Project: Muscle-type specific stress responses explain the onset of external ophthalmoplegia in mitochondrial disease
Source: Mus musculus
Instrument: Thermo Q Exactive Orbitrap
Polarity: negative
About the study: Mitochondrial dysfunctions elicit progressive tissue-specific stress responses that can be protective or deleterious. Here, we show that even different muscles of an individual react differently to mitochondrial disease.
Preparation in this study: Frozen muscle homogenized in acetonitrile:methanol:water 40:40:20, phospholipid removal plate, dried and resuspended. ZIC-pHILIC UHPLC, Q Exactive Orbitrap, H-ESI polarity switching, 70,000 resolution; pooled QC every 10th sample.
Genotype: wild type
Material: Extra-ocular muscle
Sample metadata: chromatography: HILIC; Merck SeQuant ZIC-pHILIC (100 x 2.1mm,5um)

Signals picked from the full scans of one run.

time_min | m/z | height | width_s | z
2.70 | 195.066 | 4.4e5 | 19 | -
2.70 | 260.223 | 4.2e5 | 10 | -
2.70 | 141.092 | 3.3e5 | 13 | -
2.74 | 187.134 | 8.1e5 | 23 | -
2.74 | 156.097 | 5.2e5 | 19 | -
2.74 | 165.092 | 3.4e5 | 19 | -
2.76 | 206.057 | 3.4e6 | 12 | 1
2.76 | 183.103 | 3.0e6 | 22 | 1
2.76 | 60.998 | 1.2e6 | 14 | -
2.76 | 229.072 | 1.8e5 | 6 | -
2.78 | 115.077 | 4.5e6 | 5 | -
2.78 | 135.092 | 3.7e6 | 9 | -
2.78 | 271.191 | 1.7e6 | 10 | 1
2.78 | 135.594 | 6.4e5 | 13 | -
2.78 | 172.098 | 3.7e5 | 20 | -
2.78 | 154.087 | 2.3e5 | 10 | -
2.78 | 59.997 | 2.3e5 | 21 | -
2.80 | 300.182 | 9.5e5 | 10 | -
2.80 | 213.964 | 6.3e5 | 13 | -
2.80 | 162.067 | 6.3e5 | 10 | -
2.80 | 112.986 | 5.9e5 | 12 | -
2.80 | 201.150 | 4.1e5 | 6 | -
2.80 | 291.137 | 3.4e5 | 9 | -
2.80 | 241.108 | 2.6e5 | 13 | -
2.82 | 121.030 | 2.6e6 | 15 | 1
2.82 | 172.991 | 2.5e6 | 12 | -
2.82 | 149.061 | 2.6e5 | 7 | -
2.84 | 164.113 | 6.8e5 | 33 | -
2.84 | 169.123 | 4.8e5 | 21 | -
2.84 | 116.080 | 3.8e5 | 13 | -
2.84 | 315.218 | 3.0e5 | 10 | -
2.84 | 186.122 | 2.6e5 | 8 | -
2.84 | 155.035 | 1.8e5 | 9 | -
2.86 | 145.123 | 5.2e5 | 14 | -
2.86 | 243.124 | 4.0e5 | 12 | -
2.86 | 183.066 | 3.5e5 | 17 | -
2.86 | 120.067 | 2.4e5 | 13 | -
2.88 | 60.989 | 1.5e6 | 21 | -
2.88 | 187.098 | 1.2e6 | 14 | -
2.88 | 185.045 | 2.0e5 | 8 | -
